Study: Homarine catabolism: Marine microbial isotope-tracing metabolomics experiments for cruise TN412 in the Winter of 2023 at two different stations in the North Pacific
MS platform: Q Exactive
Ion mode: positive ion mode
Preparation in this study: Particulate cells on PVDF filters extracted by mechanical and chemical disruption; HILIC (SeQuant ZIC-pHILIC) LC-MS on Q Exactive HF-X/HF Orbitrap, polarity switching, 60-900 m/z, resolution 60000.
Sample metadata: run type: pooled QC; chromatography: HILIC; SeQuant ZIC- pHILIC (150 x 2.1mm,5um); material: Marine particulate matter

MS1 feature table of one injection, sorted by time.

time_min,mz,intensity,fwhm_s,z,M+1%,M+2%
1.78,288.290,3.4e4,11,-,-,-
1.78,84.081,3.4e4,21,-,-,-
1.78,272.222,3.0e4,28,-,-,-
1.78,494.259,3.0e4,7,-,-,-
1.78,223.154,2.8e4,6,-,-,-
1.79,96.089,3.5e5,7,-,-,-
1.79,366.212,2.6e5,9,1,22,-
1.79,193.144,1.5e5,10,-,-,-
1.79,308.170,1.0e5,8,-,-,-
1.79,172.133,9.6e4,19,-,-,-
1.79,210.170,6.6e4,7,-,-,-
1.79,394.207,6.0e4,13,-,-,-
1.79,312.180,5.8e4,11,-,-,-
1.79,291.144,5.2e4,9,-,-,-
1.79,238.201,4.9e4,6,-,-,-
1.79,424.184,3.9e4,7,-,-,-
1.79,111.081,3.6e4,56,-,-,-
1.79,295.190,3.4e4,9,-,-,-
1.79,390.176,3.4e4,8,-,-,-
1.81,388.254,2.7e5,14,1,24,-
1.81,135.102,1.4e5,7,-,-,-
1.81,97.089,4.9e4,24,-,-,-
1.81,286.165,3.1e4,16,-,-,-
1.82,218.211,2.8e5,17,-,-,-
1.82,482.259,4.9e4,16,-,-,-
1.82,524.234,4.4e4,15,-,-,-
1.82,289.126,4.1e4,7,-,-,-
1.82,247.246,3.8e4,19,-,-,-
1.82,158.118,3.6e4,20,-,-,-
1.82,141.091,3.4e4,27,-,-,-
1.82,336.202,3.3e4,8,-,-,-
1.82,334.944,2.9e4,19,-,-,-
1.82,466.229,2.9e4,7,-,-,-
1.84,117.055,1.5e5,10,-,-,-
1.84,312.202,1.1e5,8,-,-,-
1.84,195.123,1.1e5,11,-,-,-
1.84,171.138,1.1e5,12,-,-,-
1.84,422.238,9.5e4,10,-,-,-
1.84,262.238,5.6e4,12,-,-,-
1.84,358.259,5.3e4,14,-,-,-
1.84,212.165,4.0e4,13,-,-,-
1.84,270.170,3.5e4,15,-,-,-
1.86,473.198,2.1e5,127,-,-,-
1.86,327.201,9.6e4,10,-,-,-
1.86,314.196,8.8e4,15,-,-,-
1.86,106.087,6.0e4,19,-,-,-
1.86,454.228,4.9e4,12,-,-,-
1.86,295.157,4.6e4,8,-,-,-
1.86,334.295,3.6e4,17,-,-,-
1.86,96.045,3.4e4,26,-,-,-
1.87,532.296,5.8e4,16,-,-,-
1.87,215.175,5.2e4,9,-,-,-
1.87,160.097,3.7e4,19,-,-,-
1.87,159.030,3.5e4,16,-,-,-
1.87,191.128,3.3e4,26,-,-,-
1.87,184.920,3.0e4,14,-,-,-
1.87,169.086,2.9e4,15,-,-,-
1.87,142.097,2.8e4,11,-,-,-
1.87,157.122,2.8e4,5,-,-,-
1.89,212.074,6.9e4,20,-,-,-
1.89,355.934,2.9e4,7,-,-,-
1.90,112.087,2.2e5,9,-,-,-
1.90,125.082,1.2e5,55,-,-,-
1.90,137.082,1.0e5,4,-,-,-
1.90,163.098,5.8e4,6,-,-,-
1.90,136.087,5.8e4,7,-,-,-
1.90,126.103,4.6e4,8,-,-,-
1.90,114.066,4.4e4,29,-,-,-
1.90,126.066,3.6e4,13,-,-,-
1.90,170.118,3.3e4,10,-,-,-
1.90,279.170,3.2e4,10,-,-,-
1.90,85.040,3.0e4,6,-,-,-
1.90,144.102,2.9e4,17,-,-,-
1.90,139.098,2.9e4,10,-,-,-
1.92,283.175,2.8e5,10,1,14,-
1.92,442.970,1.2e5,6,-,-,-
1.92,356.885,9.0e4,6,-,-,-
1.92,358.885,8.7e4,6,-,-,-
1.92,245.186,6.2e4,15,-,-,-
1.92,323.865,5.7e4,5,-,-,-
1.92,401.943,5.2e4,5,-,-,-
1.92,268.175,4.1e4,4,-,-,-
1.92,149.096,3.2e4,20,-,-,-
1.93,149.931,3.4e5,6,-,-,-
1.93,108.905,1.5e5,6,-,-,-
1.93,444.969,1.1e5,6,-,-,-
1.93,343.296,7.1e4,28,-,-,-
1.93,403.942,5.2e4,6,-,-,-
1.93,125.096,4.6e4,39,-,-,-
1.93,380.158,3.9e4,5,-,-,-
1.93,112.051,3.4e4,12,-,-,-
1.95,106.905,1.8e5,7,-,-,-
1.95,143.107,6.4e4,9,-,-,-
1.95,223.118,6.4e4,7,-,-,-
1.95,219.215,4.1e4,18,-,-,-
1.95,248.222,3.5e4,18,-,-,-
1.96,167.107,9.4e4,17,-,-,-
1.96,266.173,6.1e4,9,-,-,-
1.96,248.185,5.1e4,7,-,-,-
1.96,174.149,4.9e4,8,-,-,-
1.96,121.101,4.7e4,13,-,-,-
1.96,300.181,3.7e4,16,-,-,-
1.96,95.019,3.2e4,12,-,-,-
1.98,128.107,7.9e4,157,-,-,-
1.98,271.238,7.3e4,11,-,-,-
1.98,348.165,6.0e4,11,-,-,-
1.98,116.071,5.0e4,22,-,-,-
1.98,181.159,4.0e4,8,-,-,-
1.98,252.990,4.0e4,5,-,-,-
1.98,348.202,3.6e4,8,-,-,-
1.98,112.076,3.0e4,21,-,-,-
1.99,180.102,1.3e5,9,-,-,-
1.99,180.175,1.2e5,8,-,-,-
1.99,304.248,7.3e4,30,-,-,-
1.99,208.170,6.8e4,10,-,-,-
1.99,251.131,5.7e4,7,-,-,-
1.99,163.148,5.0e4,8,-,-,-
1.99,358.234,4.3e4,37,-,-,-
1.99,302.244,3.7e4,7,-,-,-
1.99,280.139,2.9e4,7,-,-,-
2.01,376.197,7.1e4,10,-,-,-
2.01,185.117,6.7e4,9,-,-,-
2.01,260.186,4.6e4,7,-,-,-
2.01,596.291,4.5e4,12,-,-,-
2.01,334.186,4.3e4,9,-,-,-
2.01,186.149,4.2e4,8,-,-,-
2.01,215.978,3.9e4,4,-,-,-
2.01,440.212,3.8e4,8,-,-,-
2.01,166.975,3.6e4,19,-,-,-
2.01,177.102,3.4e4,7,-,-,-
2.03,140.071,3.5e4,8,-,-,-
2.04,246.206,2.1e5,16,-,-,-
2.04,178.086,4.2e4,8,-,-,-
2.04,274.165,4.0e4,10,-,-,-
2.04,321.154,3.4e4,16,-,-,-
2.04,297.041,3.1e4,5,-,-,-
2.04,290.160,3.0e4,18,-,-,-
2.06,185.092,4.1e4,6,-,-,-
2.06,257.267,2.9e4,15,-,-,-
2.06,241.003,2.9e4,7,-,-,-
2.07,117.091,2.0e5,6,-,-,-
2.07,566.427,6.5e4,21,-,-,-
2.07,117.102,6.1e4,9,-,-,-
2.07,157.084,5.8e4,5,-,-,-
2.07,492.324,3.5e4,24,-,-,-
2.07,366.176,3.3e4,8,-,-,-
2.07,470.370,2.9e4,10,-,-,-
2.09,340.259,2.1e5,17,-,-,-
2.09,176.128,5.2e4,8,-,-,-
2.09,189.094,3.8e4,7,-,-,-
2.09,442.228,3.3e4,20,-,-,-
2.09,262.144,3.1e4,10,-,-,-
2.09,187.133,2.9e4,16,-,-,-
2.10,271.117,4.8e4,13,-,-,-
2.10,160.133,4.8e4,6,-,-,-
2.10,112.421,4.5e4,18,-,-,-
2.12,174.113,1.3e5,7,-,-,-
2.12,284.206,5.7e4,15,-,-,-
2.12,207.105,3.9e4,7,-,-,-
2.12,139.087,3.8e4,29,-,-,-
2.12,155.118,3.5e4,5,-,-,-
2.12,149.082,3.4e4,35,-,-,-
2.12,220.118,3.1e4,11,-,-,-
2.12,139.098,2.8e4,8,-,-,-
2.13,151.097,1.7e5,7,-,-,-
2.13,266.160,1.4e5,9,-,-,-
2.13,96.081,9.6e4,109,-,-,-
2.13,151.087,7.3e4,10,-,-,-
2.13,362.092,5.3e4,19,-,-,-
2.13,215.088,3.5e4,8,-,-,-
2.13,310.186,3.3e4,8,-,-,-
2.15,97.076,2.5e5,7,-,-,-
2.15,130.086,1.8e5,7,-,-,-
2.15,138.091,1.8e5,5,-,-,-
2.15,453.344,1.5e5,22,-,-,-
2.15,341.263,4.5e4,17,-,-,-
2.15,84.064,4.4e4,16,-,-,-
2.15,136.076,3.3e4,6,-,-,-
2.16,212.164,2.3e5,8,-,-,-
2.16,230.175,1.6e5,8,-,-,-
2.16,124.076,5.6e4,16,-,-,-
2.16,156.102,4.2e4,35,-,-,-
2.16,328.196,3.9e4,4,-,-,-
2.16,219.057,3.3e4,6,-,-,-
2.16,112.025,2.8e4,54,-,-,-
2.18,62.982,1.2e5,59,-,-,-
2.18,275.233,1.1e5,5,-,-,-
2.18,300.165,6.1e4,8,-,-,-
2.18,344.207,3.8e4,13,-,-,-
2.18,384.358,3.6e4,47,-,-,-
2.18,236.113,3.0e4,29,-,-,-
2.19,231.170,9.0e4,15,-,-,-
2.19,282.155,5.9e4,10,-,-,-
2.19,181.026,3.5e4,5,-,-,-
2.21,74.061,2.3e5,71,-,-,-
2.21,285.133,9.6e4,12,-,-,-
2.21,126.103,5.9e4,5,-,-,-
2.21,87.092,4.6e4,34,-,-,-
2.21,396.801,4.0e4,7,-,-,-
2.21,100.051,3.9e4,47,-,-,-
